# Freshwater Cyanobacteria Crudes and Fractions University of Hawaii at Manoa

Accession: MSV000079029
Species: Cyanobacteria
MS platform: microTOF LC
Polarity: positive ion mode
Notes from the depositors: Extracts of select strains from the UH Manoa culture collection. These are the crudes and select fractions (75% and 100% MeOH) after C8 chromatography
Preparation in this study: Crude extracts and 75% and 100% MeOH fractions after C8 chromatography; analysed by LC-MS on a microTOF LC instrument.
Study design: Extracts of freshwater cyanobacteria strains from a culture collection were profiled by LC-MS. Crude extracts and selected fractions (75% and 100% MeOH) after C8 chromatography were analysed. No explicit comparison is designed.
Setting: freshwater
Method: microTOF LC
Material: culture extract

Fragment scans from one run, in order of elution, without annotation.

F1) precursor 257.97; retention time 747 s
# m/z,INTENSITY
180.93,121
193.93,73
198.94,386
208.93,185
216.94,175
223.00,78
230.94,95
234.96,999
235.96,223
236.46,76
236.95,137
243.44,114
252.96,279
254.95,97

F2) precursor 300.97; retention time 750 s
# m/z,INTENSITY
158.93,120
198.99,153
202.88,124
216.94,250
230.40,172
234.96,452
240.95,277
241.96,179
252.98,153
258.95,999
260.96,153
270.99,117
276.98,208
300.99,130

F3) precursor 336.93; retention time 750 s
# m/z,INTENSITY
258.91,714
259.91,151
260.91,247
276.92,584
277.92,184
278.92,125
282.96,98
294.93,999
295.92,132
296.92,211
300.94,92
312.94,324
313.93,140
317.95,126

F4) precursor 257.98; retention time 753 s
# m/z,INTENSITY
158.66,63
173.93,98
180.92,136
197.42,95
198.94,498
199.93,109
208.94,150
216.94,438
223.00,68
234.96,999
235.96,93
236.96,150
237.87,90
254.88,71

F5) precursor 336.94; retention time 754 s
# m/z,INTENSITY
240.95,195
244.91,110
258.91,678
259.91,106
260.90,168
272.91,101
276.92,911
277.92,185
278.92,146
286.92,114
294.92,999
295.92,105
296.93,205
312.94,254

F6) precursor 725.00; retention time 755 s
# m/z,INTENSITY
511.41,146
516.10,162
522.70,142
525.05,158
553.26,162
582.03,211
596.32,146
603.04,162
620.26,150
683.98,447
701.98,999
702.97,357
703.98,532
711.99,353

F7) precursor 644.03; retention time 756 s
# m/z,INTENSITY
288.50,172
318.84,144
370.89,168
396.91,152
457.11,160
520.21,196
522.54,148
522.78,148
532.26,144
534.78,180
540.29,164
541.25,152
593.72,168
644.03,999

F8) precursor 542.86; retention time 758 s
# m/z,INTENSITY
314.88,422
330.90,281
374.82,394
376.43,289
390.80,401
392.84,443
408.81,352
410.85,584
412.75,289
428.86,999
429.87,295
444.83,317
446.87,943
461.79,289

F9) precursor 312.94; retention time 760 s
# m/z,INTENSITY
212.86,278
212.93,360
215.37,293
228.94,526
244.89,285
252.94,308
258.90,999
267.40,278
268.93,293
276.92,743
286.91,293
290.92,526
294.93,691
312.94,436

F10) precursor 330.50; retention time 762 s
# m/z,INTENSITY
206.88,164
227.89,631
234.40,200
235.41,155
237.88,599
245.90,475
254.88,169
255.38,262
263.36,173
263.91,999
264.40,182
264.91,355
264.98,173
301.37,191

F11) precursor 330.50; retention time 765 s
# m/z,INTENSITY
209.88,179
227.89,368
228.90,197
229.89,368
237.89,460
245.90,260
253.86,124
254.89,113
262.90,150
263.91,999
264.92,116
265.90,200
287.91,189
299.91,189

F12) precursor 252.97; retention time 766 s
# m/z,INTENSITY
185.90,157
189.04,132
191.96,153
193.91,153
198.94,553
203.94,157
208.94,326
216.95,471
217.95,248
234.95,999
235.99,433
237.99,178
239.99,178
251.02,252
